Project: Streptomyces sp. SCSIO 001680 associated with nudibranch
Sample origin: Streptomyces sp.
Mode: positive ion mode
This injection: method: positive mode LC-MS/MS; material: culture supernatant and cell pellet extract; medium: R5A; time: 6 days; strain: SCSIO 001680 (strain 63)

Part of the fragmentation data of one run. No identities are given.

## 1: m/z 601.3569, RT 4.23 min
> 30 %: m/z 601.355 201.165
5–30 %: m/z 183.159 165.155 283.154 138.153

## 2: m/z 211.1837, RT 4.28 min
> 30 %: m/z 211.184
5–30 %: m/z 70.166 86.186 154.130 98.142 138.190
≤ 5 %: m/z 114.165

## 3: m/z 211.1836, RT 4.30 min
> 30 %: m/z 211.184
5–30 %: m/z 154.130 183.197

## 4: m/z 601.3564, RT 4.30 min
> 30 %: m/z 601.355 201.165
5–30 %: m/z 183.160 165.154 283.153 138.154

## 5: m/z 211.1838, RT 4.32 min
> 30 %: m/z 211.183
5–30 %: m/z 154.130 183.196

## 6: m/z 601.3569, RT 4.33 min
> 30 %: m/z 601.354 201.165
5–30 %: m/z 183.160 165.155 283.153 138.154
≤ 5 %: m/z 112.114

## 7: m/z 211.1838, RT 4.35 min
> 30 %: m/z 211.184
5–30 %: m/z 154.130 183.196

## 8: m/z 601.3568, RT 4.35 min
> 30 %: m/z 601.355 201.165
5–30 %: m/z 183.160 165.154 401.250 138.154
≤ 5 %: m/z 112.113

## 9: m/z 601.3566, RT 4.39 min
> 30 %: m/z 601.355 201.165
5–30 %: m/z 183.160 165.155 283.153 138.153
≤ 5 %: m/z 112.113

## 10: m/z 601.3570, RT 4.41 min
> 30 %: m/z 601.355 201.165
5–30 %: m/z 183.160 165.155 283.154 154.143 401.251 112.114 138.154

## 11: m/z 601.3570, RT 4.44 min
> 30 %: m/z 201.166 601.356
5–30 %: m/z 183.161 165.155 154.143 283.155 401.251 138.155

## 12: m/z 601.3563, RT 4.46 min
> 30 %: m/z 201.165 601.356
5–30 %: m/z 183.160 165.155 100.120 283.154 154.142 401.250 138.154 112.113

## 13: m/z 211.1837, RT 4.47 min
> 30 %: m/z 211.184
5–30 %: m/z 70.165 98.142 86.185 114.164 154.130

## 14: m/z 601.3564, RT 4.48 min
> 30 %: m/z 201.165 601.354
5–30 %: m/z 183.159 165.155 283.153 154.143 401.251 138.154 112.113

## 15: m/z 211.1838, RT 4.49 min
> 30 %: m/z 211.183
5–30 %: m/z 70.165 86.186 98.142 138.191 114.164

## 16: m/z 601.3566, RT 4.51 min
> 30 %: m/z 201.165 601.355
5–30 %: m/z 183.160 100.120 165.155 154.143 283.154 401.251 138.154 112.114

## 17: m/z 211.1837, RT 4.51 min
> 30 %: m/z 211.184
5–30 %: m/z 70.165 98.142 86.186 114.164 154.130

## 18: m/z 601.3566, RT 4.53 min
> 30 %: m/z 201.165 601.355
5–30 %: m/z 183.160 165.155 283.154 154.143 401.250 138.154 112.114

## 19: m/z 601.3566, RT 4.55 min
> 30 %: m/z 201.165 601.355
5–30 %: m/z 183.160 165.155 283.154 154.143 401.251 138.154 112.114

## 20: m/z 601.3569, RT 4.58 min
> 30 %: m/z 201.166 601.356
5–30 %: m/z 183.160 165.155 283.154 154.143 401.251 138.155
≤ 5 %: m/z 112.114

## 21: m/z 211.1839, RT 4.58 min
> 30 %: m/z 211.183
5–30 %: m/z 70.166 98.142 86.186 114.165 138.190

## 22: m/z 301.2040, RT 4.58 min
> 30 %: m/z 201.165
5–30 %: m/z 112.113 202.169 138.155 154.143

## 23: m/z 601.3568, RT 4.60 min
> 30 %: m/z 601.355 201.165
5–30 %: m/z 183.160 100.120 165.155 154.143 283.154 401.250 168.153 138.154 112.114

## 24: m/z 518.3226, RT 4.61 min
> 30 %: m/z 518.322 200.134 154.143 201.165
5–30 %: m/z 182.129
≤ 5 %: m/z 165.155

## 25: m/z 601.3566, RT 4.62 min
> 30 %: m/z 201.166 601.356
5–30 %: m/z 183.160 165.155 100.120 283.155 154.143 401.251 138.154 168.154 112.114

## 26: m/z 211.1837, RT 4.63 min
> 30 %: m/z 211.184
5–30 %: m/z 154.130
≤ 5 %: m/z 183.197

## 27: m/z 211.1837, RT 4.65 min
> 30 %: m/z 211.183
5–30 %: m/z 154.130
≤ 5 %: m/z 183.196 123.080 194.161

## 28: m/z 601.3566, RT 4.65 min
> 30 %: m/z 601.356 201.165
5–30 %: m/z 183.160 100.120 165.155 283.154 154.143 401.251
≤ 5 %: m/z 138.154 112.114

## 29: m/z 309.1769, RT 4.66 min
> 30 %: m/z 309.177 189.180 121.098
5–30 %: m/z 144.173 126.170
≤ 5 %: m/z 201.165

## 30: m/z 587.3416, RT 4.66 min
> 30 %: m/z 587.340 201.166
5–30 %: m/z 154.143 168.154 585.363 183.160 283.155
≤ 5 %: m/z 140.133 267.163

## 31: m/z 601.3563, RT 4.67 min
> 30 %: m/z 601.355 201.165
5–30 %: m/z 183.160 165.155 100.120 283.154 154.142 401.251 138.154 112.114

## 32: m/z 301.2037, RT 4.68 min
> 30 %: m/z 201.165
5–30 %: m/z 202.168 112.114 154.144 138.154 184.144 168.153 283.154

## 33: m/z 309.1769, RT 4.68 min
> 30 %: m/z 309.177 189.180 121.098 144.174
5–30 %: m/z 130.152 126.170
≤ 5 %: m/z 292.152

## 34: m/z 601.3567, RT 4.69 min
> 30 %: m/z 201.166 601.355
5–30 %: m/z 183.160 165.155 100.120 283.154 154.143 401.250 168.154 138.154 112.114

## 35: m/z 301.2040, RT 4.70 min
> 30 %: m/z 201.165
5–30 %: m/z 100.120 219.171 112.114 165.155 184.143 138.154 168.153

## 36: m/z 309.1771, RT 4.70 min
> 30 %: m/z 309.177 189.180 121.099 144.174
5–30 %: m/z 201.165 126.170

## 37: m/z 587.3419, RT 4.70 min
> 30 %: m/z 587.341 201.165
5–30 %: m/z 585.362 154.143 183.160 168.153 283.155
≤ 5 %: m/z 267.162

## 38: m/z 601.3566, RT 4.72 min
> 30 %: m/z 601.356 201.166
5–30 %: m/z 183.160 165.155 100.120 283.154 154.143 401.251 168.154 138.154
≤ 5 %: m/z 112.114

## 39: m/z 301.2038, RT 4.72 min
> 30 %: m/z 201.165 100.120
5–30 %: m/z 219.171 168.154 165.155 184.143 138.155 112.114
≤ 5 %: m/z 283.154

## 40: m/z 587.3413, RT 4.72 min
> 30 %: m/z 587.341 201.166 187.154
5–30 %: m/z 168.154 585.365 183.160 154.143 283.153
≤ 5 %: m/z 140.131

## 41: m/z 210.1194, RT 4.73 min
> 30 %: m/z 210.119
5–30 %: m/z 70.166

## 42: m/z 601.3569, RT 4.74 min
> 30 %: m/z 201.165 601.356
5–30 %: m/z 183.160 100.120 165.155 283.154 168.153 154.143 401.251 185.175 138.155 219.172
≤ 5 %: m/z 112.114

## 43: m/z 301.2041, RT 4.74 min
> 30 %: m/z 201.165 219.171 100.120
5–30 %: m/z 193.170 168.154 185.175 202.168 267.161 112.114 165.155 184.144
≤ 5 %: m/z 138.154

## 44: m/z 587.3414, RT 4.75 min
> 30 %: m/z 587.341 201.165
5–30 %: m/z 168.154 585.362 183.160 154.143 283.154 387.239

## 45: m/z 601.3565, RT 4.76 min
> 30 %: m/z 201.165 601.355
5–30 %: m/z 183.160 165.155 100.120 283.155 154.143 168.154 401.250 185.175 138.154 219.171
≤ 5 %: m/z 112.113

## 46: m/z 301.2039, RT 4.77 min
> 30 %: m/z 201.165 100.120 219.171
5–30 %: m/z 168.154 112.114 165.154 138.154 283.154

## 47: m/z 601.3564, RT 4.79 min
> 30 %: m/z 601.355 201.165
5–30 %: m/z 183.160 165.155 100.120 283.154 401.251 154.143 168.154 138.154
≤ 5 %: m/z 112.114

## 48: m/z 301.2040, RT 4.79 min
> 30 %: m/z 201.165
5–30 %: m/z 100.120 165.155 202.168 184.143 112.113 138.154 168.153 154.142

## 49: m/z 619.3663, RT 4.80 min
> 30 %: m/z 201.165 619.366
5–30 %: m/z 301.161 165.155 423.230 323.223 202.169 319.255

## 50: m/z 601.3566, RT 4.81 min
> 30 %: m/z 601.355 201.165
5–30 %: m/z 183.160 165.155 100.120 283.154 154.143 401.251 138.154 168.154 112.113

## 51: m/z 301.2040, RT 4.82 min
> 30 %: m/z 201.165
5–30 %: m/z 100.120 165.155 202.169 112.113 184.144 283.153 138.154

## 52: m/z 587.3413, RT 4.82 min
> 30 %: m/z 587.340 201.166 187.154
5–30 %: m/z 154.143 585.363 168.154 183.160 283.154 140.133

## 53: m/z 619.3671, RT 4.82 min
> 30 %: m/z 201.165 619.365 301.162
5–30 %: m/z 283.154 183.160 165.155 319.253 202.169 323.225 138.154

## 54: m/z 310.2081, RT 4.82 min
> 30 %: m/z 201.165 100.120
5–30 %: m/z 219.172 301.162 112.115 165.154 137.170

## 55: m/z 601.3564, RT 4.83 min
> 30 %: m/z 601.356 201.165
5–30 %: m/z 183.160 165.155 283.154 100.120 401.251 154.143 202.168 168.154 138.154
≤ 5 %: m/z 112.114

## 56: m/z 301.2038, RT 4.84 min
> 30 %: m/z 201.165
5–30 %: m/z 100.120 202.168 165.155 112.114 138.155 283.154
≤ 5 %: m/z 168.154

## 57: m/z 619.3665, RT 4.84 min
> 30 %: m/z 201.166 619.365
5–30 %: m/z 283.154 301.162 219.172 165.155 183.160 319.254 401.252
≤ 5 %: m/z 419.262

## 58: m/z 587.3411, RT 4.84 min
> 30 %: m/z 587.340 201.165 187.154
5–30 %: m/z 585.360 154.143 183.160 168.154 283.154
≤ 5 %: m/z 112.114 267.160

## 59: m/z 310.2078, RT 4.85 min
> 30 %: m/z 201.165 219.171 100.120
5–30 %: m/z 301.162 283.154 165.155 112.114 138.154

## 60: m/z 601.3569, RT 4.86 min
> 30 %: m/z 601.356 201.165
5–30 %: m/z 183.160 165.155 100.120 283.154 401.251 154.143 202.168 138.154 168.153
≤ 5 %: m/z 112.114

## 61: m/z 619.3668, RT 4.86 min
> 30 %: m/z 619.365 201.165 301.162
5–30 %: m/z 283.154 184.143 319.254 165.155 202.168 154.143 100.120 219.172
≤ 5 %: m/z 401.250 138.154

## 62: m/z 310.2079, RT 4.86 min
> 30 %: m/z 201.165 301.161 100.120
5–30 %: m/z 283.154 184.144 219.171 202.168 165.154 112.114 154.143 302.165 138.154 168.154

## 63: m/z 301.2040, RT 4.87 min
> 30 %: m/z 201.165 100.120
5–30 %: m/z 165.155 184.144 112.114 202.168 283.153 138.154 168.153

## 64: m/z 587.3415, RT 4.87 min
> 30 %: m/z 587.341 201.165 187.154
5–30 %: m/z 154.143 585.362 183.160 168.153 140.132 283.154 387.237
≤ 5 %: m/z 267.161

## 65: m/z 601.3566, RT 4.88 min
> 30 %: m/z 601.356 201.165
5–30 %: m/z 183.160 165.155 100.120 283.154 401.251 154.143 202.168 138.154 168.154
≤ 5 %: m/z 112.114

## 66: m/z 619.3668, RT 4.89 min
> 30 %: m/z 201.165 619.365 301.161
5–30 %: m/z 283.154 319.254 184.143 165.155 202.167
≤ 5 %: m/z 401.251

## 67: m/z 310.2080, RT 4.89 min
> 30 %: m/z 201.165 301.161 100.120
5–30 %: m/z 219.172 165.155 112.114 308.124 138.154

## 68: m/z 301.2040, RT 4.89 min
> 30 %: m/z 201.165 100.120
5–30 %: m/z 165.155 112.114 184.143 202.168 154.143 138.154 168.154

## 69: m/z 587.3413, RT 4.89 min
> 30 %: m/z 587.339 201.165 187.154
5–30 %: m/z 585.361 154.143 168.153 183.159 283.153 387.237
≤ 5 %: m/z 267.160 140.132

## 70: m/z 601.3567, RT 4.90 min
> 30 %: m/z 601.356 201.165
5–30 %: m/z 183.160 165.155 100.120 283.154 154.143 401.250 202.168 138.154
≤ 5 %: m/z 168.154 112.114

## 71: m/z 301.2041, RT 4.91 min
> 30 %: m/z 201.165
5–30 %: m/z 100.120 165.155 202.168 112.114 184.143 154.143 138.154

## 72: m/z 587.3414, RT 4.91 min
> 30 %: m/z 587.340 201.165 187.154
5–30 %: m/z 585.360 168.153 183.160 154.143 283.154 387.238 140.132
≤ 5 %: m/z 112.113 267.162

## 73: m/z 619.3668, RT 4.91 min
> 30 %: m/z 201.165 619.365
5–30 %: m/z 301.163 165.155 323.224 183.161 219.172 320.175

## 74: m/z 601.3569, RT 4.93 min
> 30 %: m/z 601.356 201.166
5–30 %: m/z 183.160 165.155 100.120 283.154 401.251 154.143 202.168 168.154 138.154
≤ 5 %: m/z 112.114

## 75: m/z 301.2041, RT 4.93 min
> 30 %: m/z 201.165
5–30 %: m/z 100.120 202.168 165.155 184.144 138.154 112.114 154.143
≤ 5 %: m/z 283.153

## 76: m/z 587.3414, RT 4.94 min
> 30 %: m/z 587.340 201.165 187.153
5–30 %: m/z 585.362 183.159 154.142 168.154 165.155 283.154 387.234 140.133
≤ 5 %: m/z 267.162 112.113

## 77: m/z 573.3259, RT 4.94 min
> 30 %: m/z 573.326 173.142 187.154
5–30 %: m/z 283.155

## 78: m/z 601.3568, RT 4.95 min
> 30 %: m/z 601.356 201.166
5–30 %: m/z 183.160 165.155 100.120 283.154 401.251 154.143 202.168 138.154 168.154
≤ 5 %: m/z 112.114

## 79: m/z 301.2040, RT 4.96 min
> 30 %: m/z 201.166
5–30 %: m/z 100.120 202.169 165.156 184.144 112.114 154.143 138.155
≤ 5 %: m/z 168.154

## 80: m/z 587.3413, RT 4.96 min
> 30 %: m/z 587.340 201.165 187.154
5–30 %: m/z 585.362 168.154 183.160 154.143 283.154 387.236 140.133
≤ 5 %: m/z 267.162 112.114

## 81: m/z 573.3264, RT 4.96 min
> 30 %: m/z 573.326 187.154 173.142 201.165
5–30 %: m/z 154.143 140.132 169.149
≤ 5 %: m/z 269.141

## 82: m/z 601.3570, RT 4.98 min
> 30 %: m/z 601.357 201.166
5–30 %: m/z 183.160 165.155 100.120 283.154 154.143 401.252 202.169 138.154 168.154
≤ 5 %: m/z 112.114

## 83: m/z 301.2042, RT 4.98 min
> 30 %: m/z 201.166
5–30 %: m/z 100.120 202.168 165.155 183.160 112.114 138.154 283.154

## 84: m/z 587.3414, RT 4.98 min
> 30 %: m/z 587.341 201.165 187.154
5–30 %: m/z 585.363 168.153 183.160 154.143 165.155 283.155 185.175 140.133 387.237 267.161
≤ 5 %: m/z 112.114

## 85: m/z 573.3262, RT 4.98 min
> 30 %: m/z 573.326 173.143 201.166
5–30 %: m/z 154.143 571.347 168.154
≤ 5 %: m/z 283.154

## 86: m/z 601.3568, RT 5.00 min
> 30 %: m/z 601.357 201.165
5–30 %: m/z 183.160 165.155 100.120 283.154 401.251 154.143 202.168 138.154 168.154
≤ 5 %: m/z 112.114

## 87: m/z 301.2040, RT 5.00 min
> 30 %: m/z 201.166
5–30 %: m/z 100.120 202.169 165.155 154.143 112.114 184.144 138.154 283.155
≤ 5 %: m/z 168.154

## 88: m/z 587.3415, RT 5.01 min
> 30 %: m/z 587.341 201.166 187.154
5–30 %: m/z 585.361 168.154 183.160 154.143 165.155 283.156 387.236 140.133 267.162
≤ 5 %: m/z 112.114 385.256

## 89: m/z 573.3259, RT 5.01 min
> 30 %: m/z 573.325 173.142 201.166
5–30 %: m/z 571.346 156.122 154.143 168.154 183.161 283.154

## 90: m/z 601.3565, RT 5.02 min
> 30 %: m/z 601.356 201.166
5–30 %: m/z 183.160 165.155 100.120 283.154 401.251 154.143 202.168 138.154 168.154
≤ 5 %: m/z 112.114

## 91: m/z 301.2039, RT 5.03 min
> 30 %: m/z 201.165
5–30 %: m/z 100.120 202.168 165.155 138.154 184.144 154.143 112.114 283.154
